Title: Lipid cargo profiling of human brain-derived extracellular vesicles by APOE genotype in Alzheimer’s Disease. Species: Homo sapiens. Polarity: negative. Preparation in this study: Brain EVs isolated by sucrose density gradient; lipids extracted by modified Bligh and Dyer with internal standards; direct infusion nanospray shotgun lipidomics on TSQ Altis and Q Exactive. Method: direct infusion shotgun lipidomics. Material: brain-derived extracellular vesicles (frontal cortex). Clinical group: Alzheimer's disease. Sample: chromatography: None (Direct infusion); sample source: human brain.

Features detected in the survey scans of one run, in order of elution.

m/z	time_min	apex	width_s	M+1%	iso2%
762.507	0.03	1.1e5	9	-	-
890.686	0.03	9.2e4	2	-	-
870.555	0.03	8.9e4	4	-	-
902.549	0.03	8.3e4	8	-	-
879.526	0.03	8.3e4	12	-	-
798.648	0.03	8.1e4	4	-	-
872.534	0.03	8.0e4	8	-	-
765.528	0.04	1.3e5	16	-	-
832.645	0.04	1.3e5	29	-	-
836.621	0.04	1.3e5	5	-	-
782.533	0.04	1.0e5	39	-	-
918.545	0.04	8.4e4	3	-	-
826.490	0.05	1.3e5	32	-	-
796.516	0.05	1.2e5	13	-	-
860.539	0.05	8.5e4	4	-	-
838.679	0.05	8.0e4	5	-	-
818.532	0.06	1.2e5	7	-	-
681.579	0.06	8.9e4	3	-	-
822.685	0.06	6.6e4	3	-	-
818.583	0.07	1.3e5	32	-	-
875.613	0.07	1.2e5	28	-	-
751.529	0.07	1.1e5	10	-	-
645.507	0.07	1.0e5	13	-	-
866.520	0.07	8.5e4	3	-	-
871.536	0.07	7.8e4	3	-	-
843.596	0.08	1.4e5	23	-	-
860.674	0.08	1.2e5	23	-	-
875.679	0.08	1.2e5	31	-	-
807.504	0.08	1.2e5	5	-	-
899.532	0.08	9.8e4	6	-	-
947.514	0.08	9.1e4	2	-	-
914.502	0.08	8.7e4	5	-	-
949.567	0.08	8.5e4	5	-	-
632.493	0.08	7.5e4	4	-	-
842.629	0.09	1.3e5	33	-	-
819.493	0.09	1.3e5	23	-	-
887.850	0.09	9.0e4	8	-	-
949.531	0.10	1.5e5	31	-	-
854.523	0.10	1.4e5	16	-	-
826.436	0.10	1.2e5	9	-	-
812.510	0.10	1.2e5	32	-	-
728.525	0.10	1.0e5	8	-	-
852.694	0.10	1.0e5	3	-	-
832.551	0.10	8.8e4	5	-	-
800.935	0.10	8.4e4	7	-	-
818.550	0.10	1.3e5	32	-	-
781.538	0.10	1.2e5	8	-	-
767.940	0.10	1.1e5	21	-	-
753.564	0.10	8.9e4	5	-	-
903.610	0.11	1.1e5	9	-	-
901.629	0.11	1.1e5	31	-	-
754.577	0.12	1.3e5	16	-	-
798.531	0.12	9.9e4	19	-	-
709.442	0.12	9.3e4	4	-	-
784.513	0.12	8.8e4	13	-	-
594.342	0.12	8.2e4	4	-	-
810.566	0.12	8.2e4	7	-	-
700.989	0.12	7.1e4	3	-	-
813.667	0.13	7.0e4	4	-	-
850.648	0.14	1.3e5	21	-	-
803.529	0.14	1.1e5	35	-	-
909.932	0.14	8.1e4	6	-	-
742.499	0.15	1.2e5	24	-	-
684.946	0.16	1.1e5	8	-	-
986.918	0.16	9.4e4	7	-	-
567.951	0.16	9.2e4	4	-	-
772.522	0.16	8.4e4	9	-	-
901.547	0.16	1.5e5	31	-	-
836.580	0.16	1.3e5	31	-	-
899.531	0.16	1.1e5	16	-	-
840.534	0.16	1.1e5	33	-	-
589.498	0.16	1.0e5	24	-	-
710.624	0.16	9.7e4	11	-	-
892.536	0.16	8.7e4	5	-	-
924.646	0.16	8.1e4	10	-	-
603.532	0.16	8.0e4	7	-	-
863.614	0.17	1.4e5	28	-	-
817.936	0.17	1.3e5	5	-	-
726.441	0.17	1.1e5	9	-	-
720.941	0.17	1.1e5	19	-	-
800.509	0.17	1.0e5	9	-	-
710.448	0.17	9.6e4	14	-	-
860.595	0.17	9.0e4	32	-	-
718.540	0.17	8.5e4	4	-	-
672.882	0.17	8.2e4	32	-	-
853.510	0.17	7.6e4	10	-	-
844.608	0.18	1.4e5	32	-	-
686.605	0.18	8.7e4	22	-	-
660.555	0.18	8.7e4	8	-	-
617.948	0.19	1.3e5	8	-	-
814.526	0.20	1.5e5	35	-	-
917.542	0.20	1.5e5	35	-	-
554.955	0.20	1.3e5	14	-	-
795.598	0.20	1.2e5	28	-	-
881.521	0.20	1.2e5	21	-	-
682.508	0.20	1.1e5	26	-	-
769.504	0.20	1.1e5	30	-	-
765.553	0.20	1.1e5	14	-	-
878.669	0.20	1.0e5	10	-	-
850.667	0.20	8.6e4	5	-	-
652.480	0.20	7.9e4	7	-	-
694.958	0.20	6.9e4	5	-	-
700.941	0.21	1.1e5	4	-	-
632.493	0.21	9.6e4	5	-	-
807.504	0.21	9.3e4	6	-	-
858.626	0.22	1.2e5	29	-	-
850.525	0.22	1.1e5	41	63	-
865.575	0.22	1.1e5	34	-	-
949.567	0.22	9.5e4	5	-	-
893.433	0.22	9.4e4	4	-	-
830.630	0.22	7.5e4	3	-	-
722.512	0.23	1.5e5	25	-	-
882.515	0.23	1.4e5	32	-	-
847.664	0.23	1.2e5	22	-	-
564.331	0.23	1.1e5	22	-	-
647.467	0.23	1.1e5	19	-	-
818.533	0.23	1.0e5	7	-	-
926.429	0.23	1.0e5	12	-	-
750.938	0.23	9.6e4	7	-	-
594.342	0.23	9.5e4	10	-	-
808.512	0.23	9.3e4	10	-	-
746.512	0.23	8.9e4	9	-	-
871.536	0.23	7.7e4	4	-	-
729.545	0.23	7.2e4	5	-	-
906.661	0.23	7.1e4	9	-	-
852.577	0.23	1.1e5	32	-	-
918.544	0.23	1.0e5	12	-	-
567.437	0.23	9.2e4	9	-	-
756.520	0.23	7.5e4	3	-	-
644.961	0.24	8.4e4	8	-	-
866.520	0.24	7.7e4	6	-	-
793.066	0.24	7.2e4	4	-	-
820.519	0.24	6.8e4	4	-	-
810.566	0.25	9.3e4	30	-	-
658.573	0.25	7.4e4	7	-	-
740.538	0.26	9.8e4	19	-	-
822.539	0.26	9.6e4	4	-	-
697.611	0.26	9.0e4	6	-	-
700.486	0.26	8.9e4	2	-	-
556.305	0.26	8.5e4	14	-	-
754.539	0.27	1.2e5	29	-	-
781.538	0.27	8.7e4	21	-	-
690.946	0.27	6.7e4	6	-	-
902.549	0.28	8.9e4	25	-	-
653.493	0.28	8.1e4	6	-	-
763.526	0.30	1.3e5	19	-	-
851.640	0.30	1.2e5	32	-	-
823.531	0.30	1.0e5	8	-	-
784.510	0.30	9.9e4	9	-	-
769.519	0.30	8.8e4	16	-	-
892.535	0.30	8.7e4	7	-	-
850.558	0.30	8.5e4	9	-	-
854.504	0.30	8.1e4	5	-	-
986.918	0.30	7.3e4	6	-	-
632.493	0.30	7.2e4	4	-	-
876.936	0.30	6.3e4	3	-	-
817.536	0.30	1.5e5	32	-	-
760.443	0.30	1.2e5	12	-	-
588.957	0.30	9.6e4	19	-	-
836.621	0.30	9.0e4	22	-	-
818.630	0.30	7.2e4	4	-	-
850.931	0.31	9.4e4	9	-	-
817.936	0.31	9.3e4	3	-	-
976.426	0.31	7.9e4	5	-	-
965.561	0.31	7.6e4	3	-	-
684.946	0.32	1.0e5	7	-	-
850.667	0.32	8.0e4	7	-	-
776.943	0.32	7.9e4	6	-	-
859.431	0.33	8.0e4	3	-	-
949.567	0.33	7.3e4	20	-	-
602.519	0.34	1.3e5	35	-	-
743.488	0.34	1.1e5	27	-	-
818.533	0.34	1.1e5	13	-	-
726.482	0.34	9.5e4	9	-	-
820.517	0.34	7.9e4	7	-	-
725.513	0.34	7.9e4	2	-	-
773.554	0.34	7.1e4	8	-	-
943.804	0.34	6.6e4	3	-	-
793.560	0.34	6.5e4	5	-	-
837.585	0.34	6.3e4	5	-	-
737.998	0.35	1.1e5	30	-	-
834.566	0.35	8.4e4	12	-	-
658.951	0.36	1.0e5	7	-	-
590.952	0.36	6.4e4	4	-	-
708.938	0.37	8.0e4	7	-	-
941.923	0.37	8.4e4	10	-	-
800.935	0.37	6.6e4	4	-	-
810.494	0.37	6.1e4	6	-	-
714.500	0.38	1.4e5	29	-	-
809.554	0.38	1.2e5	32	-	-
567.951	0.38	9.2e4	15	-	-
630.208	0.38	7.2e4	6	-	-
791.940	0.38	7.2e4	6	-	-
788.584	0.38	6.2e4	11	-	-
950.535	0.38	6.2e4	7	-	-
699.981	0.39	1.4e5	32	-	-
821.536	0.39	1.3e5	32	81	-
880.499	0.39	1.2e5	35	-	-
796.516	0.39	1.2e5	19	-	-
845.538	0.39	9.9e4	11	-	-
